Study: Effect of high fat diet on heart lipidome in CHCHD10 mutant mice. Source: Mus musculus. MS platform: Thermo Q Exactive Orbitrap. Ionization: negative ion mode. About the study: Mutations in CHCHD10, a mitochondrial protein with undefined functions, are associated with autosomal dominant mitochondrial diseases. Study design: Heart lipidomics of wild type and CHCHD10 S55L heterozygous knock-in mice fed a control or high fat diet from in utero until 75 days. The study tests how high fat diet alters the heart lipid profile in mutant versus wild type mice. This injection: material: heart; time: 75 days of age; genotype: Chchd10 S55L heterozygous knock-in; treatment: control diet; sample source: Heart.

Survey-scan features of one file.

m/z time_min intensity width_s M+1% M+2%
998.7530 20.69 1.2e5 12 - -
692.3416 20.69 1.1e5 8 - -
824.6036 20.69 9.8e4 13 - -
696.5504 20.69 9.0e4 8 - -
859.6160 20.69 8.1e4 14 - -
1061.6412 20.69 8.0e4 10 75 -
1370.1331 20.69 6.9e4 5 - -
1005.6079 20.69 6.7e4 10 - -
959.6426 20.69 6.7e4 7 - -
1166.7711 20.69 6.5e4 14 - -
1055.6237 20.69 6.2e4 6 - -
889.6670 20.69 5.7e4 21 - -
747.5177 20.69 5.4e4 47 - -
1557.2322 20.69 5.3e4 13 - -
658.5459 20.69 5.2e4 9 - -
1066.7436 20.69 4.9e4 5 - -
851.6139 20.71 3.1e5 13 58 23
872.6835 20.71 2.2e5 9 61 -
941.6365 20.71 2.2e5 10 - -
1591.2514 20.71 1.8e5 7 110 58
987.6348 20.71 1.6e5 12 68 -
214.4216 20.71 1.4e5 9 - -
971.6545 20.71 7.7e4 7 68 -
932.6239 20.71 7.4e4 8 - -
214.6725 20.71 6.5e4 9 - -
898.6557 20.71 6.5e4 9 - -
1044.6088 20.71 5.8e4 6 - -
983.6204 20.71 5.6e4 9 - -
1009.6230 20.71 5.3e4 17 - -
944.6014 20.71 5.1e4 22 - -
1000.7210 20.71 5.1e4 9 135 -
901.7005 20.71 5.0e4 5 - -
902.6102 20.73 2.3e5 12 48 22
1192.7757 20.73 1.6e5 23 33 -
800.6182 20.73 1.5e5 13 - -
870.6220 20.75 3.5e5 14 46 39
819.6621 20.75 1.6e5 12 57 -
930.6330 20.75 1.4e5 14 - -
999.7599 20.75 9.0e4 10 - -
1545.2064 20.75 4.6e4 9 - -
846.6667 20.77 2.9e5 9 - -
1515.2225 20.77 1.5e5 13 100 95
814.6421 20.78 3.4e5 9 70 27
249.9782 20.78 1.3e5 160 - -
987.7095 20.78 8.0e4 8 112 -
235.9259 20.78 7.3e4 8 - -
309.1709 20.78 7.3e4 64 - -
1163.7514 20.80 3.7e5 21 81 31
883.6282 20.80 2.0e5 12 - -
863.6875 20.80 1.8e5 8 39 -
750.5815 20.80 1.6e5 12 65 -
883.6919 20.80 1.5e5 9 66 -
1565.2340 20.80 1.3e5 6 69 65
851.6574 20.80 1.1e5 16 33 -
473.2826 20.80 9.6e4 19 - -
1381.5427 20.80 9.5e4 8 84 -
979.5911 20.80 8.9e4 10 53 -
1394.0482 20.80 5.2e4 8 144 -
961.6189 20.82 2.5e5 11 49 -
784.5861 20.82 2.3e5 23 48 -
972.7402 20.82 1.8e5 11 - -
207.9177 20.82 1.7e5 9 - -
890.6235 20.82 1.4e5 14 - -
208.1685 20.82 7.8e4 9 - -
1111.8471 20.82 6.7e4 7 - -
1531.2162 20.82 5.9e4 7 87 -
1097.8302 20.82 5.2e4 11 - -
451.2920 20.82 4.7e4 18 - -
822.6028 20.84 4.7e5 11 27 -
976.5863 20.84 1.3e5 12 55 -
945.6411 20.84 7.7e4 8 70 50
705.5617 20.84 6.0e4 5 - -
1018.5951 20.84 5.5e4 13 - -
912.6709 20.86 3.8e5 12 - -
840.6570 20.86 1.1e5 15 76 -
916.6378 20.88 6.4e5 14 52 15
967.6355 20.88 5.8e5 13 54 15
915.6279 20.88 3.0e5 21 - -
889.6189 20.88 2.7e5 13 - -
894.6225 20.88 1.5e5 13 59 26
1035.6238 20.88 1.4e5 13 51 -
891.6226 20.88 1.0e5 13 60 -
973.7408 20.88 9.8e4 13 - -
798.5606 20.88 8.7e4 25 53 -
1568.2550 20.88 7.7e4 9 - -
1029.6051 20.88 6.5e4 14 58 -
1019.6022 20.88 5.9e4 9 44 -
984.6254 20.90 2.1e5 13 49 15
807.6100 20.90 2.0e5 9 - -
848.5812 20.90 1.1e5 8 51 -
983.6114 20.90 9.9e4 13 - -
906.6098 20.90 8.8e4 12 67 -
1001.6148 20.90 5.6e4 11 - -
822.5656 20.92 1.9e5 11 38 -
792.5931 20.92 1.3e5 11 56 -
957.6056 20.92 7.6e4 14 - -
1052.6143 20.92 7.3e4 12 52 -
974.5957 20.92 5.8e4 9 58 -
776.6202 20.92 4.7e4 18 - -
612.5580 20.94 3.2e5 8 38 -
629.5487 20.94 2.4e5 8 44 -
933.6291 20.94 1.2e5 15 62 -
876.6247 20.94 4.5e4 9 - -
1010.6419 20.96 9.6e4 13 57 -
954.6434 20.96 9.3e4 9 60 -
839.5574 20.96 8.9e4 12 - -
959.6454 20.96 5.9e4 15 62 -
932.6218 20.96 4.9e4 13 - -
1211.7489 20.98 2.7e5 27 74 -
903.6462 20.98 8.4e4 12 46 -
1061.6391 20.98 5.8e4 12 57 -
769.6241 21.00 2.4e5 11 59 -
1031.7334 21.00 1.3e5 13 64 31
1296.7264 21.00 4.8e4 7 - -
723.5784 21.00 4.6e4 20 - -
614.5290 21.04 5.9e5 8 48 31
692.5450 21.04 1.6e5 8 38 -
578.5513 21.04 6.3e4 8 - -
756.5899 21.06 5.8e5 19 43 12
848.6181 21.06 3.1e5 9 38 -
676.5893 21.06 2.5e5 9 41 -
693.5793 21.06 1.9e5 20 44 15
726.5818 21.06 1.5e5 21 50 -
866.5916 21.06 1.3e5 14 60 -
872.5796 21.06 1.1e5 11 63 -
824.5782 21.06 7.3e4 9 41 -
889.5699 21.06 7.3e4 8 - -
737.5953 21.06 7.0e4 18 63 -
666.5608 21.06 6.8e4 16 - -
907.6946 21.08 2.3e5 13 66 23
809.5681 21.08 7.0e4 7 66 -
899.5371 21.08 6.4e4 9 52 -
993.5382 21.08 4.9e4 9 - -
942.5421 21.08 4.7e4 12 - -
898.5311 21.08 4.7e4 11 - -
857.5656 21.10 3.7e5 12 44 16
814.5592 21.10 3.6e5 9 43 14
656.5845 21.10 2.5e5 19 57 13
673.5742 21.10 2.1e5 18 41 -
908.5622 21.10 2.1e5 12 52 -
835.5832 21.10 1.5e5 11 40 -
830.5446 21.10 1.3e5 12 - -
925.5534 21.10 9.7e4 11 62 -
1463.9596 21.10 9.4e4 24 101 -
646.5555 21.10 8.8e4 18 45 -
856.5493 21.10 7.4e4 8 - -
976.5483 21.10 7.3e4 11 - -
691.4641 21.10 6.4e4 9 - -
810.6031 21.10 5.7e4 11 48 -
794.6072 21.10 4.9e4 12 - -
741.5588 21.10 4.6e4 7 - -
723.5359 21.12 6.0e5 9 54 16
1215.7832 21.12 4.0e5 26 75 28
1004.7272 21.12 2.4e5 8 56 19
831.5529 21.12 2.3e5 11 44 17
653.5842 21.12 2.2e5 11 31 -
1180.7941 21.12 1.8e5 9 70 35
563.5511 21.12 1.7e5 8 45 -
743.6093 21.12 1.4e5 11 43 -
877.6840 21.12 1.1e5 6 - -
882.5451 21.12 1.0e5 9 38 -
890.5914 21.12 9.5e4 6 - -
1237.7621 21.12 9.0e4 24 59 -
750.6359 21.12 8.7e4 11 51 -
763.6106 21.12 8.6e4 14 - -
944.6680 21.12 8.4e4 12 - -
889.7441 21.12 8.3e4 8 57 -
709.5518 21.12 8.3e4 11 51 -
995.6632 21.12 7.4e4 12 54 -
1337.1466 21.12 6.2e4 6 91 -
903.7604 21.12 5.6e4 7 - -
898.5833 21.12 5.5e4 35 - -
622.5368 21.12 5.2e4 9 - -
759.5483 21.12 4.8e4 7 - -
1241.7975 21.12 4.7e4 26 - -
928.6817 21.14 1.5e5 9 23 -
875.7275 21.14 8.4e4 8 41 -
609.9560 21.14 4.5e4 7 - -
781.5955 21.16 6.0e5 11 - -
742.5767 21.16 2.1e5 13 64 -
916.5673 21.16 4.8e4 8 - -
990.6488 21.16 4.5e4 8 - -
640.5446 21.18 4.8e5 11 - -
871.6629 21.18 4.5e5 9 52 19
844.6461 21.18 3.6e5 9 - -
922.6608 21.18 2.0e5 9 72 39
848.5811 21.18 1.3e5 9 57 -
716.5605 21.18 1.1e5 8 35 101
939.6840 21.18 1.1e5 12 45 -
865.5716 21.18 8.4e4 11 - -
792.5925 21.18 7.4e4 11 61 -
891.5889 21.18 5.7e4 11 - -
871.6938 21.20 5.2e5 11 56 18
824.6164 21.20 2.2e5 13 44 -
901.6633 21.20 1.8e5 11 51 -
851.6670 21.20 9.8e4 11 - -
1081.7485 21.20 6.6e4 8 63 -
823.6454 21.20 6.6e4 9 - -
918.6547 21.20 5.9e4 9 42 -
891.6446 21.22 5.5e4 7 50 -
969.6502 21.22 5.3e4 9 - -
789.6259 21.22 4.9e4 14 - -
877.7054 21.24 2.4e5 8 51 13
964.6363 21.24 6.5e4 9 85 -
719.5645 21.24 6.5e4 15 - -
896.6442 21.25 4.2e5 11 70 25
858.6250 21.25 2.5e5 17 52 -
1066.6277 21.25 8.9e4 11 47 -
1043.6248 21.25 5.9e4 11 65 -
857.6292 21.25 5.8e4 8 - -
675.6673 21.25 4.6e4 11 53 -
930.6542 21.27 5.3e5 9 49 14
785.6494 21.27 3.3e5 11 48 13
903.6359 21.27 2.7e5 11 51 35
998.6421 21.27 2.3e5 11 47 17
947.6447 21.27 1.5e5 11 52 -
920.6261 21.27 1.3e5 12 49 33
971.6225 21.27 9.9e4 12 56 42
782.6531 21.27 8.1e4 9 51 -
1015.6304 21.27 7.2e4 9 34 -
990.6030 21.27 7.1e4 11 67 -
959.6582 21.27 5.9e4 8 80 -
981.6523 21.29 5.1e5 11 55 17
986.7562 21.29 1.0e5 11 47 -
975.6350 21.29 9.6e4 9 63 -
997.6270 21.29 9.1e4 11 - -
1032.6180 21.29 6.5e4 8 85 -
988.6121 21.29 5.5e4 9 58 -
211.4218 21.29 5.2e4 9 - -
686.5772 21.29 4.7e4 7 - -
1165.7681 21.31 3.5e5 13 63 25
1049.6400 21.31 1.5e5 12 54 -
929.6380 21.31 1.5e5 11 - -
703.5700 21.31 8.6e4 12 47 -
726.6280 21.31 8.1e4 12 46 -
1055.7371 21.31 5.6e4 13 84 -
700.6112 21.31 5.2e4 8 60 -
782.6078 21.33 2.6e5 11 55 14
717.6010 21.33 1.0e5 10 48 -
600.8972 21.33 8.4e4 20 - -
603.8930 21.33 6.7e4 21 - -
706.5287 21.33 6.0e4 7 - -
679.5091 21.33 5.6e4 7 47 -
690.5821 21.33 5.2e4 6 - -
716.5975 21.33 5.1e4 11 - -
893.6683 21.35 2.7e5 8 56 22
633.8862 21.35 1.4e5 21 - -
312.1723 21.35 1.4e5 78 - -
771.3979 21.35 6.4e4 8 34 -
900.6706 21.37 1.4e5 10 - -
265.1481 21.37 1.3e5 17 - -
769.3540 21.37 1.1e5 6 - -
874.5974 21.37 9.6e4 11 58 -
271.0550 21.37 7.2e4 71 - -
254.0648 21.37 7.2e4 32 - -
682.5303 21.37 5.8e4 6 - -
795.4144 21.37 4.9e4 7 - -
769.3963 21.37 4.7e4 8 - -
683.5314 21.37 4.7e4 8 - -
820.6407 21.39 3.9e5 15 46 -
602.8923 21.39 1.5e5 20 - -
878.5936 21.39 9.9e4 7 52 -
772.5317 21.39 6.8e4 6 - -
962.6901 21.39 6.7e4 10 68 -
856.6061 21.39 6.0e4 8 - -
713.6066 21.39 5.2e4 7 - -
802.5670 21.39 5.1e4 33 - -
764.5254 21.39 4.9e4 12 - -
634.8822 21.41 2.7e5 22 51 36
746.5164 21.41 1.3e5 6 54 -
632.8869 21.41 1.2e5 25 - -
780.3743 21.41 1.0e5 7 50 105
754.3581 21.41 8.3e4 12 40 80
601.8963 21.41 7.0e4 20 - -
748.5286 21.41 6.3e4 7 - -
887.5661 21.41 6.0e4 8 - -
797.4140 21.41 5.3e4 10 - -
687.5883 21.43 6.9e4 25 50 -
848.6182 21.45 5.4e4 8 - -
812.6186 21.45 4.6e4 9 - -
410.1622 21.47 6.4e4 29 - -
808.6233 21.49 3.7e5 11 53 14
1213.7658 21.49 1.4e5 18 87 -
1139.7527 21.49 8.4e4 12 68 32
1086.7289 21.49 5.7e4 7 - -
570.9023 21.49 5.2e4 15 - -
1219.8050 21.49 5.0e4 24 - -
1018.7423 21.51 3.3e5 9 72 24
786.6026 21.51 2.6e5 9 42 17
717.4325 21.51 1.9e5 8 49 64
1217.7987 21.51 1.5e5 24 - -
760.5862 21.51 1.5e5 8 55 -
904.7452 21.51 8.5e4 9 77 -
771.4605 21.51 6.4e4 9 - -
828.5779 21.51 6.2e4 27 - -
727.4622 21.51 6.1e4 6 - -
876.6154 21.51 5.6e4 7 - -
900.6545 21.51 5.3e4 12 - -
720.4803 21.51 5.2e4 7 - -
592.5659 21.53 5.6e5 8 53 12
1466.9733 21.53 1.9e5 236 36 -
836.6170 21.53 1.8e5 8 42 -
779.6511 21.53 1.5e5 9 41 -
753.4090 21.53 1.2e5 9 - -
737.4908 21.53 1.2e5 9 52 -
918.7602 21.53 9.6e4 8 59 -
769.4649 21.53 9.3e4 8 - -
790.6343 21.53 7.2e4 13 69 -
639.5339 21.53 6.3e4 5 - -
1222.1189 21.53 5.8e4 5 69 -
789.5229 21.53 5.6e4 12 - -
805.4418 21.53 5.2e4 6 - -
644.5957 21.55 2.6e5 8 47 -
752.5509 21.55 2.4e5 11 54 19
824.5806 21.55 1.8e5 9 61 -
804.5814 21.55 1.8e5 15 75 -
841.5706 21.55 1.3e5 9 41 -
755.4070 21.55 1.2e5 8 49 -
932.7753 21.55 5.8e4 7 81 -
1033.7484 21.57 4.4e5 11 69 24
905.6602 21.57 1.2e5 12 54 -
1101.7352 21.57 5.4e4 8 - -
1026.7542 21.57 4.5e4 7 - -
885.7073 21.59 3.4e5 11 49 14
879.6456 21.59 1.3e5 8 44 -
798.5641 21.59 1.2e5 8 64 -
743.4481 21.59 1.1e5 7 50 66
1218.8022 21.59 9.9e4 24 - -
956.6582 21.59 9.9e4 11 68 -
815.5542 21.59 8.5e4 8 41 -
670.6004 21.59 6.9e4 18 63 -
892.5660 21.59 5.2e4 7 - -
819.5882 21.59 4.8e4 8 - -
938.6863 21.61 2.3e5 9 62 -
623.5759 21.61 1.1e5 8 34 -
622.5786 21.61 1.0e5 12 - -
944.7732 21.61 5.1e4 7 - -
618.5806 21.63 3.4e5 9 52 11
784.6226 21.63 1.1e5 24 40 -
763.5069 21.63 8.0e4 12 56 -
720.3713 21.63 7.8e4 8 - -
778.6142 21.63 6.2e4 18 - -
930.7607 21.63 5.0e4 8 - -
829.6617 21.63 4.6e4 11 - -
848.6950 21.65 1.8e5 9 23 -
805.6703 21.65 1.0e5 9 61 -
872.6394 21.67 5.5e5 12 58 44
1007.7328 21.67 3.5e5 12 65 24
874.7001 21.67 2.4e5 8 63 -
934.6406 21.67 2.0e5 12 58 -
1000.7711 21.67 1.7e5 11 55 -
910.6616 21.67 1.5e5 9 - -
812.6172 21.67 9.2e4 8 49 -
1068.7574 21.67 7.7e4 11 64 -
1083.7645 21.67 5.7e4 17 105 -
894.6221 21.67 5.7e4 29 - -
1479.2780 21.67 5.1e4 7 - -
865.6735 21.67 4.8e4 9 - -
1131.6414 21.67 4.5e4 9 - -
995.6671 21.69 6.4e5 11 61 19
799.6647 21.69 5.8e5 8 51 19
917.6511 21.69 3.8e5 11 55 44
749.5890 21.69 3.3e5 8 66 12
943.6528 21.69 2.0e5 9 - -
911.6617 21.69 1.8e5 9 50 -
1063.6558 21.69 1.5e5 12 57 20
989.6510 21.69 1.5e5 9 67 18
1004.6182 21.69 1.3e5 8 55 -
832.6482 21.69 1.2e5 6 65 74
686.5773 21.69 1.2e5 12 - -
214.9258 21.69 8.6e4 8 - -
1007.6231 21.69 6.8e4 8 56 57
703.5660 21.69 6.5e4 8 59 -
802.5615 21.69 6.4e4 53 - -
826.5944 21.69 6.2e4 12 34 -
885.5512 21.69 6.0e4 78 - -
1072.6054 21.69 5.7e4 9 - -
1028.6289 21.69 5.6e4 11 - -
963.6670 21.69 5.4e4 13 - -
1079.6289 21.69 4.9e4 11 - -
1012.6573 21.71 3.1e5 12 53 20
985.6378 21.71 1.5e5 11 49 42
1080.6432 21.71 1.0e5 15 56 -
1029.6474 21.71 9.9e4 12 41 -
1002.6286 21.71 9.3e4 11 47 -
1147.7810 21.71 9.1e4 9 86 -
1011.6400 21.71 8.9e4 13 - -
1057.6372 21.71 8.2e4 9 58 -
973.6730 21.71 8.1e4 9 - -
960.6440 21.71 5.9e4 9 - -
1073.7634 21.71 4.8e4 6 - -
843.5906 21.71 4.8e4 11 - -
1046.6327 21.73 1.0e5 12 73 -
1125.8620 21.73 5.5e4 11 89 -
1053.6275 21.73 4.8e4 12 - -
914.6880 21.75 4.6e5 10 67 22
961.6596 21.75 2.7e5 13 56 -
1052.7704 21.75 7.5e4 12 76 -
982.6741 21.75 5.6e4 10 69 -
740.6433 21.75 5.0e4 8 38 -
